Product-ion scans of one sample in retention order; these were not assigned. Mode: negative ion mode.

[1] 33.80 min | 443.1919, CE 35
137.110:5|142.960:41|149.057:4|158.876:11|160.996:35
178.936:12|189.220:15|201.208:19|207.204:18|219.199:74
233.290:3|237.210:100|247.096:4|263.312:13|281.191:13
301.373:3|313.766:2|381.651:3|399.235:3|401.413:10
425.393:32

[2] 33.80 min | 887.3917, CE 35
313.163:27|340.882:41|418.109:45|444.531:26|445.401:47
487.750:26|547.383:80|569.231:38|574.439:48|589.231:41
598.777:37|665.416:24|694.070:59|705.379:48|760.385:30
830.161:65|832.290:25|853.153:100|854.425:33|855.749:61
871.006:26|871.792:31

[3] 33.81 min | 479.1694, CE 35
178.003:16|188.206:40|318.256:10|335.140:58|353.147:19
377.195:9|413.445:8|433.288:100|435.243:53|443.170:49
444.243:34|445.029:12|445.853:29|449.501:31|461.225:69

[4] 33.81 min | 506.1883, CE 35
443.238:100

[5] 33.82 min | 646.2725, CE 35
260.810:16|363.222:15|364.140:23|365.210:10|371.223:9
443.251:100|446.380:53|481.318:14|484.235:10|485.438:28
514.211:26|545.751:21|552.346:16|570.463:29|580.380:12
586.415:12|600.266:36|601.050:12|601.948:28|624.500:11
627.590:58|628.369:56

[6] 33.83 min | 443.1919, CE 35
124.876:14|129.057:3|130.953:33|142.951:68|149.145:10
158.908:18|161.020:73|179.113:25|189.091:30|193.037:5
201.230:5|219.102:54|237.164:100|281.237:21|300.895:17
307.227:4|381.405:13|383.252:4|425.364:55

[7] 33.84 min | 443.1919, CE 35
130.943:14|143.017:70|148.989:18|158.966:5|161.017:67
162.011:7|177.138:5|179.004:17|189.131:23|201.081:17
208.249:4|219.081:64|220.033:4|237.134:100|238.097:15
263.256:12|264.259:9|281.066:28|282.162:11|399.248:6
425.292:49|426.221:12

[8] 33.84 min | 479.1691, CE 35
317.129:6|321.168:4|333.271:2|335.329:5|345.311:3
357.278:2|385.025:3|433.195:8|434.977:5|443.259:100
445.287:2|461.400:6

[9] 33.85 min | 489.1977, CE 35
161.049:13|164.980:7|248.855:31|286.893:7|291.031:6
292.858:8|299.035:5|323.233:12|325.284:6|326.805:5
387.422:7|403.304:5|409.034:6|427.312:5|428.122:6
443.027:49|444.339:50|445.315:68|447.215:22|469.228:20
470.819:100|472.311:11

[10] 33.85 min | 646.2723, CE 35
201.776:5|332.193:4|342.223:8|363.381:11|365.153:12
404.155:5|443.208:61|446.251:14|484.471:12|485.793:4
498.098:15|514.013:4|527.398:6|528.450:9|568.371:4
572.761:15|584.142:4|600.220:100|601.527:6|602.267:5
624.779:9|628.277:79

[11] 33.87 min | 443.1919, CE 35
125.068:2|130.901:28|142.983:50|148.926:7|158.963:27
160.980:81|176.937:4|179.030:11|189.076:33|200.890:9
219.135:61|237.111:100|263.139:13|279.127:9|281.238:43
305.093:2|399.040:4|405.217:2|425.276:82

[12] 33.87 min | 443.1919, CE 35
130.999:19|143.012:65|144.071:7|149.010:21|158.995:22
160.946:45|162.051:22|176.983:6|178.957:39|179.941:9
189.176:20|190.064:12|201.241:11|219.069:43|220.203:38
237.153:100|238.187:22|264.181:7|281.207:38|399.115:8
426.383:14|430.160:9

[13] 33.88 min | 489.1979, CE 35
156.977:24|161.193:9|249.069:9|272.771:7|320.367:9
323.103:10|342.146:8|361.068:11|391.350:8|393.085:12
399.136:6|424.180:7|427.397:11|429.226:61|443.203:69
444.281:100|445.329:89|453.349:16|457.115:8|466.104:43
471.099:67|471.993:14

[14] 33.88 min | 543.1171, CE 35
454.175:5|455.283:2|497.182:100|498.275:3|499.176:2
513.534:5

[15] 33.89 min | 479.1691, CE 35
319.086:16|337.325:7|379.244:4|437.322:2|443.324:100
444.370:2|445.375:10

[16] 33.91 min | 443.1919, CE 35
142.985:56|143.982:4|148.906:10|158.882:12|160.992:68
173.054:4|179.025:22|189.180:36|201.179:12|207.122:8
219.173:67|220.213:17|237.137:100|238.216:30|263.093:8
281.279:51|282.050:7|307.243:5|336.396:3|399.424:4
425.258:48|426.292:18

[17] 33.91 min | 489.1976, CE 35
156.988:11|162.991:6|225.221:11|249.094:42|323.268:14
326.175:7|327.064:8|331.152:15|387.355:17|403.205:15
407.342:24|429.318:17|443.092:100|444.441:40|445.213:64
448.185:9|451.044:33|453.371:18|468.487:16|471.093:76
479.889:16|480.986:19

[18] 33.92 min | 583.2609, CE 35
421.249:3|487.306:57|488.398:2|511.518:2|529.300:13
530.007:10|537.395:100|538.901:6|545.402:3|547.316:8
551.624:7|558.337:2|560.374:2|563.041:2|564.194:5
564.994:9|573.555:6

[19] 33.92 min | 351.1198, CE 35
127.957:3|170.063:6|180.148:6|273.178:6|291.232:7
306.995:4|333.144:100

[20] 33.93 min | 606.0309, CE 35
400.170:5|405.249:4|442.091:4|443.333:17|461.218:3
509.296:4|532.235:29|533.213:6|534.161:24|538.290:4
539.261:3|559.940:3|561.190:4|568.052:65|568.996:9
570.115:100|571.330:5|573.156:3|583.857:10|585.387:4
587.282:7|588.360:3

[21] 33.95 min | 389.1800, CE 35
112.966:7|118.960:6|129.006:8|142.994:9|147.047:23
160.803:4|173.054:10|178.818:6|191.025:93|197.012:4
209.049:100|260.299:2|311.838:4|327.102:3|331.037:2
343.122:3|345.145:10|371.223:43|374.421:3

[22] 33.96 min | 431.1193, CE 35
124.940:13|160.875:6|166.914:7|179.030:5|188.969:7
203.022:33|209.101:8|232.996:29|242.955:9|269.208:17
299.197:4|305.160:12|327.192:7|328.993:44|345.220:4
369.127:14|371.065:100|385.280:9|387.153:12|412.326:5
413.358:10|414.050:4

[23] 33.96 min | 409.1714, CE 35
125.029:21|142.962:16|147.909:3|201.082:5|228.167:3
232.211:7|246.185:3|247.167:12|250.137:2|265.109:24
272.221:6|276.902:8|307.169:100|311.162:2|324.695:2
341.113:6|347.218:27|363.236:34|365.199:33|373.188:13
374.069:4|391.272:37

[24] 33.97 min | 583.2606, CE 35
379.396:4|419.069:10|421.141:7|435.161:3|453.394:5
471.791:7|487.378:35|502.783:10|529.431:7|537.181:100
539.434:3|542.918:14|547.238:5|551.139:7|563.262:10
564.614:13

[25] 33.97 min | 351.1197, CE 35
170.020:4|180.082:7|273.143:6|291.170:4|307.175:3
333.138:100

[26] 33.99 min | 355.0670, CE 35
146.906:2|173.053:2|191.018:100|209.090:32|337.153:13

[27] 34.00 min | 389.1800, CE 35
112.979:6|118.981:10|128.891:6|130.902:3|142.995:11
146.959:7|161.008:4|172.989:4|178.985:9|191.071:81
197.091:2|209.095:100|227.230:7|342.943:9|345.191:6
347.106:2|371.129:51

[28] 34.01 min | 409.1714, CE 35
124.957:32|142.897:15|247.052:7|265.145:31|307.131:100
311.155:3|313.013:4|321.222:4|323.027:3|329.166:4
341.005:7|347.104:8|361.369:2|363.143:14|365.128:22
373.125:3|390.343:18|391.226:45

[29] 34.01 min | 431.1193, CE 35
124.986:11|128.873:8|142.885:5|166.988:11|172.912:7
202.843:6|233.088:42|243.059:7|269.210:14|287.102:9
302.297:4|305.097:6|327.169:13|328.349:4|329.049:38
353.086:5|368.813:7|371.055:100|385.230:10|387.333:10
412.407:9|413.305:12

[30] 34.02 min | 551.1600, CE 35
407.260:100|449.213:23|489.258:3|505.147:4|532.208:3

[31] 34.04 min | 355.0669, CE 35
146.967:4|172.908:3|190.990:100|209.004:36|337.013:12

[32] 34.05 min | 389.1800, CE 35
112.947:9|118.950:8|129.026:4|130.990:4|142.989:9
146.969:11|160.979:4|173.003:5|178.942:12|191.044:58
197.080:2|209.145:100|227.111:5|269.160:3|343.223:5
345.185:5|371.111:30

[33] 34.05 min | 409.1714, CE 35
124.899:42|156.993:3|210.997:3|246.112:3|247.223:8
265.117:61|270.993:2|276.916:5|286.823:2|290.987:11
303.080:3|307.149:100|309.999:5|323.039:11|341.118:5
347.119:32|361.156:4|363.257:15|365.107:35|372.678:5
390.249:23|391.125:39

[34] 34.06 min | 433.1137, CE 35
285.139:3|313.153:100|320.261:2|343.151:34|355.238:3
385.184:2|397.251:2|415.234:9

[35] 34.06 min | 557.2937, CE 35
228.215:2|310.211:4|442.316:3|521.233:8|539.377:100
540.392:13

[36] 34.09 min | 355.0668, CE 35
147.001:4|172.938:3|191.005:100|209.015:37|337.110:12

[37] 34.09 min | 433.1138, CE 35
285.229:3|313.135:100|343.144:33|355.225:2|397.240:2
415.151:8

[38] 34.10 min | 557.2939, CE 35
228.246:2|310.246:4|442.225:4|521.224:8|522.059:3
539.355:100|540.344:17

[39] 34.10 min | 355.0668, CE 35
128.941:2|146.996:6|150.037:2|190.972:100|192.045:21
209.008:31|210.038:8|337.073:8|338.159:7

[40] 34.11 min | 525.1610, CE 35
151.917:5|164.957:7|167.042:35|194.968:22|208.978:10
255.026:7|315.111:6|329.220:3|363.083:100|381.346:3
405.089:4|465.168:3|480.889:2|486.907:4|507.103:4

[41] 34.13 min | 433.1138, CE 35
285.237:3|313.114:100|343.137:34|355.234:3|415.172:8

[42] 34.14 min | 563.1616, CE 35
419.189:100|461.194:36|501.246:11

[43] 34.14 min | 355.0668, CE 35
146.944:4|172.992:3|190.957:100|192.042:18|209.004:33
210.031:7|337.069:8|338.018:5

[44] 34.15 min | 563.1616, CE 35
419.182:100|420.187:17|461.177:36|462.201:7|501.166:9
502.299:3

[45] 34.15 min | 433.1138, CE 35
313.147:100|314.164:19|343.147:30|344.134:6|415.199:8
416.192:2

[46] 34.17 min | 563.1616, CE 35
419.194:100|461.159:38|501.211:9

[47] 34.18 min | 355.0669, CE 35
146.897:4|190.963:100|191.986:13|209.013:30|210.060:5
337.006:8|338.198:4

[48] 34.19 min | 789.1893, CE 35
327.032:8|329.280:5|343.388:7|355.078:100|433.434:7
465.107:11|489.194:6|510.487:6|519.014:10|580.833:10
586.176:8|600.878:20|625.020:17|649.966:8|673.387:7
687.404:7|700.174:7|728.572:10|732.123:5|743.052:6
771.156:52|772.286:37

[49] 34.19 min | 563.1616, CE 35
419.180:100|420.271:20|461.146:36|462.243:10|501.204:10
502.295:3

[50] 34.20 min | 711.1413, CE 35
355.065:100|689.276:7|692.403:9|693.467:2

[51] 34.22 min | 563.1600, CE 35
419.194:100|461.248:41|501.243:10

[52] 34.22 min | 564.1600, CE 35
419.221:100|420.278:18|461.151:37|462.138:8|501.140:8
502.195:2

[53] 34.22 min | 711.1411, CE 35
209.139:4|355.119:100|637.627:2|688.951:4

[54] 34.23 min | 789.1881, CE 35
269.187:5|337.231:4|355.020:100|431.107:4|433.453:5
519.202:19|589.882:5|601.638:9|624.947:15|645.294:4
659.032:16|670.006:7|689.758:9|691.311:4|703.408:6
714.025:7|725.072:5|735.403:11|737.808:6|745.386:5
770.606:4|771.360:7

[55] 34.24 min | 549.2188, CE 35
163.051:6|178.889:5|207.123:19|221.037:21|369.188:7
387.257:57|449.387:4|503.305:8|512.928:6|530.090:2
531.261:100|532.348:4

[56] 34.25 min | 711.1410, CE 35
337.036:2|355.158:100|666.299:2|688.817:2|691.753:4
692.795:3

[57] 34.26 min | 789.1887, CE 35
355.201:100|433.321:22|493.023:8|536.822:3|562.983:6
581.133:3|609.297:3|624.924:10|627.126:3|637.990:4
658.893:5|683.160:4|687.370:3|722.817:11|723.531:4
730.585:3|731.674:28|744.346:5|752.691:5|758.135:7
770.968:38|771.836:30

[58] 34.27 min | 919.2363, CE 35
304.048:7|322.116:23|323.371:6|355.138:32|487.115:22
563.334:8|720.033:9|721.390:18|789.398:6|798.150:6
811.514:6|840.280:7|856.316:6|857.822:12|859.229:16
874.520:27|882.725:6|884.158:8|895.538:25|896.865:27
900.482:100|901.224:14

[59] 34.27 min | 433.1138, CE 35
285.223:2|313.151:100|314.156:15|343.136:31|344.128:5
355.156:2|415.164:8

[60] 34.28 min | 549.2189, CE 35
163.122:12|178.817:10|203.009:3|207.093:17|221.067:28
245.179:2|327.255:2|369.153:9|387.284:71|388.436:11
404.961:2|419.362:3|445.396:2|449.315:3|459.269:2
503.062:7|531.271:100|532.285:10

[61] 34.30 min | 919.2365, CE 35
341.152:24|355.064:29|419.244:18|482.915:21|546.150:75
574.378:18|591.637:19|596.103:62|614.298:14|685.221:19
690.828:32|743.517:10|771.760:24|772.633:14|780.114:13
789.972:14|819.947:44|869.414:100|882.433:60|884.564:25
900.350:40|901.590:70

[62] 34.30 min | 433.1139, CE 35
285.225:2|313.198:100|314.188:15|343.204:29|344.196:5
415.205:8

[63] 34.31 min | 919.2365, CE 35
366.983:4|406.875:12|529.317:9|563.398:35|564.125:8
616.378:15|666.418:45|674.320:4|680.190:5|800.215:28
802.080:6|814.638:20|815.378:3|828.478:17|884.259:9
897.725:99|902.329:55|903.040:100|905.510:18

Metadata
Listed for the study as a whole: food metagenome, blank sample
MS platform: LTQ-FT (Thermo Fisher Scientific)
Sample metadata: food: Tofu; organism: food metagenome
Project: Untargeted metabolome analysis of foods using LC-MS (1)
